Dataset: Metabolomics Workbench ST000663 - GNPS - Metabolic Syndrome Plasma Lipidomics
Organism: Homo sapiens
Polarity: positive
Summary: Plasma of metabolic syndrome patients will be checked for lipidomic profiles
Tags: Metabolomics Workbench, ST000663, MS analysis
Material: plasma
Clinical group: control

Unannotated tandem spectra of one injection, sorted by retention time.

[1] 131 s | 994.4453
Peak m/z,relative abundance
321.029,3
377.089,21
433.151,44
489.213,100
506.239,30
865.294,13
921.360,5
977.420,10
994.447,34

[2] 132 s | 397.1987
Peak m/z,relative abundance
107.083,5
119.086,100
135.083,13
149.023,12
250.086,4
296.195,24
314.208,9
315.170,17

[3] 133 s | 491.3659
Peak m/z,relative abundance
117.013,8
129.012,7
147.016,13
148.026,4
149.023,2
176.019,6
183.039,2
239.160,12
241.062,3
275.195,5
311.167,9
311.176,12
321.029,17
322.034,5
323.026,14
329.201,15
371.198,6
372.251,2
377.087,8
378.093,38
379.092,64
431.291,21
433.148,4
434.162,19
435.154,72
455.386,9
473.291,4
491.369,100

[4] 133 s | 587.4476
Peak m/z,relative abundance
281.247,32
282.256,16
289.176,27
297.242,22
299.255,11
428.756,13
429.263,50
527.256,7
527.317,22
531.108,7
531.132,74
534.471,100
552.423,15
552.460,45
557.375,23

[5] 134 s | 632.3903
Peak m/z,relative abundance
60.082,1
100.114,1
102.127,27
184.069,2
184.078,2
281.241,1
299.254,1
532.258,9
533.283,3
591.381,2
597.418,3
615.323,3
615.463,2
632.391,100

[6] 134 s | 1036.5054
Peak m/z,relative abundance
119.085,4
263.125,3
307.115,4
397.194,5
411.178,4
506.237,1
531.269,100
547.356,1
548.297,36
1036.505,22

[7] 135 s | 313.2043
Peak m/z,relative abundance
71.957,1
91.055,17
149.022,19
205.085,6
294.245,2
295.192,100
313.205,41

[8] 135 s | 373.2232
Peak m/z,relative abundance
59.064,3
119.090,2
148.117,7
289.947,11
295.192,100
313.204,38
331.215,2
332.204,4
355.203,6
355.218,26
356.110,19

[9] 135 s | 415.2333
Peak m/z,relative abundance
98.978,1
119.087,4
135.080,2
295.193,100
297.340,3
313.205,30
331.215,8
355.213,20
373.228,16

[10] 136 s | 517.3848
Peak m/z,relative abundance
133.069,1
145.098,2
223.048,5
237.155,48
295.195,9
301.212,6
349.174,3
353.243,4
397.199,3
397.253,5
405.128,10
415.149,3
415.182,1
437.186,1
437.206,8
455.206,2
457.165,6
457.198,6
457.257,12
458.271,9
459.090,1
461.178,6
461.209,9
471.206,6
517.385,100

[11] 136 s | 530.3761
Peak m/z,relative abundance
86.099,1
104.107,1
109.099,1
131.008,1
285.283,1
291.289,1
341.304,16
347.310,7
427.265,1
469.788,1
471.300,38
489.305,1
528.683,1
530.376,100

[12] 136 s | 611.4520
Peak m/z,relative abundance
184.071,4
277.212,2
278.215,1
279.232,9
280.238,7
295.193,100
298.244,2
299.252,2
313.205,55
331.214,7
355.216,8
373.223,5
390.352,4
403.362,3
404.362,5
425.333,2
464.347,1
524.372,8
540.448,3
549.679,2
551.430,78
558.462,8
569.436,9
569.455,5
575.491,2
576.464,19
593.475,2
594.478,9

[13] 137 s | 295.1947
Peak m/z,relative abundance
56.971,2
71.955,1
72.964,1
110.972,1
125.022,1
129.145,1
133.065,3
133.101,1
157.048,1
158.054,1
189.122,1
199.037,1
201.042,1
204.100,1
225.111,2
295.194,100

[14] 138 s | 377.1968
Peak m/z,relative abundance
98.975,1
147.018,5
196.932,18
214.949,2
256.963,100
274.973,55
321.023,8
331.218,8
336.223,11
377.199,38

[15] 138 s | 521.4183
Peak m/z,relative abundance
124.997,6
184.076,34
383.305,5
461.224,60
503.330,13
503.368,31
503.412,72
521.424,100

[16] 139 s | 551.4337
Peak m/z,relative abundance
104.105,4
119.086,36
120.090,12
133.064,13
134.069,6
135.083,5
175.058,4
184.071,19
222.140,3
235.147,4
237.163,26
238.167,25
279.124,6
295.192,18
297.134,10
298.133,8
309.134,9
310.138,10
313.202,11
400.254,6
414.196,11
506.346,9
507.356,7
515.453,3
516.281,3
521.268,5
534.285,100
549.563,6

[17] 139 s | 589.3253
Peak m/z,relative abundance
59.063,11
589.319,100

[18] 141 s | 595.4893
Peak m/z,relative abundance
185.116,14
279.227,27
293.258,15
337.220,8
375.350,6
391.353,16
391.375,8
405.366,37
414.943,11
421.366,9
435.343,20
453.212,7
461.358,7
463.355,11
477.402,5
493.318,5
502.771,7
535.186,53
535.217,12
535.326,16
553.184,21
559.451,13
559.471,55
560.474,20
577.473,100
577.508,5
578.486,14
595.485,62

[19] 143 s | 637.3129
Peak m/z,relative abundance
86.095,2
104.107,15
125.003,1
184.074,16
207.940,1
338.194,1
341.310,8
447.288,3
462.194,1
473.529,1
506.350,19
518.225,8
521.263,21
554.827,3
577.289,24
577.345,2
637.310,100

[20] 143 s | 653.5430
Peak m/z,relative abundance
59.062,13
123.095,4
159.120,2
184.074,5
185.081,1
219.182,2
524.160,4
524.364,9
525.359,4
556.430,2
580.228,3
636.272,12
636.288,2
636.297,9
636.370,1
653.541,100

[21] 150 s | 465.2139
Peak m/z,relative abundance
119.087,7
131.083,7
193.107,17
197.074,4
209.123,26
220.113,5
220.124,20
222.133,18
223.152,18
225.060,9
235.146,100
235.160,14
237.160,42
299.122,16
313.138,16
331.147,93
361.188,12

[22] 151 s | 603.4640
Peak m/z,relative abundance
59.073,2
321.207,100
339.220,45
395.169,1
395.189,3
413.184,3
427.320,4
501.175,4
543.212,5
567.485,2
585.502,2
603.465,54

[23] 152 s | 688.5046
Peak m/z,relative abundance
104.107,3
124.998,6
171.098,7
184.072,87
227.113,8
227.125,27
397.204,7
397.227,43
415.232,79
483.352,15
483.373,26
483.399,11
626.446,9
628.385,13
628.424,13
652.437,17
653.458,100
671.337,13
671.443,13
671.474,34
671.495,9

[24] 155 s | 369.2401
Peak m/z,relative abundance
57.037,7
57.042,3
91.048,1
103.039,15
117.074,8
119.087,100
129.065,4
131.099,6
133.103,13
159.113,14
161.136,11
175.107,5
309.208,42
327.215,28

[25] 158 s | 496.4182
Peak m/z,relative abundance
86.098,13
89.061,20
104.103,8
104.107,7
125.001,10
133.085,24
151.102,4
177.099,4
177.115,10
184.071,67
239.145,2
283.174,45
401.340,6
443.390,12
452.360,11
460.366,18
461.360,6
478.327,31
478.387,16
479.388,51
479.417,14
496.416,100

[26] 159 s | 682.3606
Peak m/z,relative abundance
74.095,1
184.068,1
393.084,3
525.175,5
581.239,17
637.303,23
682.357,100

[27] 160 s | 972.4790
Peak m/z,relative abundance
525.177,2
581.238,17
637.300,100
654.327,26
972.475,16

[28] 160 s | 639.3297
Peak m/z,relative abundance
240.047,1
337.018,4
338.025,5
339.025,3
393.085,3
394.088,4
395.091,4
469.114,1
470.122,3
471.110,2
471.134,1
525.172,2
526.182,14
527.181,21
581.240,3
582.246,31
583.242,100
583.297,1
622.298,2
622.321,2

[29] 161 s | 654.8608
Peak m/z,relative abundance
337.023,9
393.085,8
469.116,6
525.178,25
581.239,78
582.245,4
635.258,2
637.300,100
638.308,8

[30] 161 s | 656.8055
Peak m/z,relative abundance
337.023,2
338.027,2
339.031,1
393.085,1
394.089,2
395.088,2
471.123,1
525.177,2
526.182,5
527.184,9
581.241,4
582.242,12
583.246,41
637.299,5
638.309,3
639.309,100

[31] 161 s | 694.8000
Peak m/z,relative abundance
525.174,3
527.164,9
527.196,7
579.527,100
581.237,41
583.238,9
634.432,26
637.282,11
637.304,35
637.328,3
639.344,6
656.285,45
665.294,8
677.504,4
686.289,22
694.804,41

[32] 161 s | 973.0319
Peak m/z,relative abundance
525.179,3
581.239,18
582.243,6
637.302,100
638.307,49
654.329,27
655.333,13

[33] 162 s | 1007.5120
Peak m/z,relative abundance
88.113,3
371.236,1
393.094,1
525.172,2
525.195,1
526.190,1
581.240,17
582.242,5
637.302,100
638.288,2
638.308,7
654.328,17
724.404,54
735.271,2
736.283,3
737.270,3
945.487,2
947.513,15
976.443,2
982.428,2
998.921,5
1007.503,4

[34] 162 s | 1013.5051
Peak m/z,relative abundance
581.249,7
637.306,22
638.307,6
654.333,2
659.263,1
659.292,8
695.333,3
735.272,2
736.398,12
893.267,14
911.262,4
911.290,4
953.323,1
953.423,1
971.838,1
974.418,19
974.927,100
983.441,3
983.918,3

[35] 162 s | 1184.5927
Peak m/z,relative abundance
119.086,2
263.126,1
307.119,2
397.201,5
411.180,4
531.273,100
548.299,11
637.303,8
654.328,3
1184.594,43

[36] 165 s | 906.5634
Peak m/z,relative abundance
270.278,70
355.069,1
429.081,1
525.194,1
531.278,1
581.230,5
581.258,2
637.300,30
654.328,2
846.225,1
846.348,1
846.578,2
906.568,100

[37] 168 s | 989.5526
Peak m/z,relative abundance
353.232,11
353.264,5
459.219,1
597.457,3
659.278,100
659.335,1
677.280,3
797.325,1
989.557,60

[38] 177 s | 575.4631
Peak m/z,relative abundance
57.071,2
59.064,7
125.096,3
215.142,4
223.049,2
271.200,4
279.118,8
279.223,3
301.254,3
321.027,8
333.279,3
335.174,14
377.090,22
377.113,4
389.338,4
403.351,7
425.337,5
433.153,100
433.328,3
441.379,4
445.329,3
461.361,7
519.117,4
519.144,2
533.341,2
539.438,12
557.456,25
575.458,92

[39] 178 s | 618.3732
Peak m/z,relative abundance
88.081,1
88.113,49
102.127,2
119.081,3
531.278,14
577.370,3
618.371,100

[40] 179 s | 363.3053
Peak m/z,relative abundance
149.025,8
198.970,9
198.986,4
204.935,7
216.980,5
260.990,10
292.200,5
363.306,100

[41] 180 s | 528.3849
Peak m/z,relative abundance
121.062,19
137.056,18
141.051,24
153.054,61
165.127,9
167.061,6
167.070,34
183.059,35
191.106,28
195.106,3
207.099,10
211.090,3
371.270,9
380.014,19
417.323,10
417.343,29
451.340,100
468.115,5
528.384,98

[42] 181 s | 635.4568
Peak m/z,relative abundance
59.063,1
353.187,1
355.212,10
373.218,8
373.235,1
532.264,12
575.089,5
635.449,100

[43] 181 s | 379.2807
Peak m/z,relative abundance
98.973,10
113.132,4
149.023,37
172.943,17
186.933,3
196.943,3
196.966,12
214.953,100
232.968,16
256.960,13
256.966,7
257.006,13
258.942,20
258.956,5
258.971,13
261.150,14
267.087,10
275.007,10
319.150,4

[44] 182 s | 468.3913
Peak m/z,relative abundance
89.061,20
111.113,5
133.085,8
233.078,7
283.179,14
405.372,21
415.342,19
415.372,14
433.366,38
451.389,10
468.396,100

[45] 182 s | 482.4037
Peak m/z,relative abundance
81.077,7
89.061,21
133.084,20
177.115,27
281.048,4
283.172,61
299.082,9
306.175,18
419.389,21
465.368,33
482.411,100

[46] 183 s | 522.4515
Peak m/z,relative abundance
104.112,10
133.063,8
147.115,8
184.074,100
462.253,7
462.331,7
469.393,67
487.396,15
487.429,7
505.412,42
505.432,71

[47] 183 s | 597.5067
Peak m/z,relative abundance
59.062,10
128.114,4
219.167,7
281.241,7
299.251,4
319.216,6
319.229,4
403.202,30
403.224,7
455.132,26
526.458,8
537.280,100
537.328,10
544.484,18
555.291,15
561.481,17
561.516,5
562.488,90
579.497,41
580.501,22
595.535,17

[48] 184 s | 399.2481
Peak m/z,relative abundance
57.071,5
199.077,18
214.956,6
256.961,21
299.175,37
338.964,100
339.003,8

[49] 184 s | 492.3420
Peak m/z,relative abundance
100.113,1
102.128,3
198.062,1
251.048,13
307.113,19
320.327,18
338.348,10
363.170,40
419.229,32
474.337,13
475.294,59
492.346,100

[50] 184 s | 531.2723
Peak m/z,relative abundance
91.054,2
107.087,1
111.046,1
115.054,1
117.073,1
119.086,66
133.065,13
135.080,2
157.101,1
199.109,1
217.120,1
235.150,3
237.165,1
243.104,2
247.135,1
263.128,14
277.108,1
279.120,1
307.112,3
307.127,1
397.198,12
411.177,6
531.272,100

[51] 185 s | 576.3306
Peak m/z,relative abundance
88.112,2
119.085,39
133.062,10
133.069,2
147.111,2
171.115,4
237.163,13
263.123,11
307.113,8
397.200,7
411.175,12
531.267,100
541.079,4
541.241,3
576.328,45
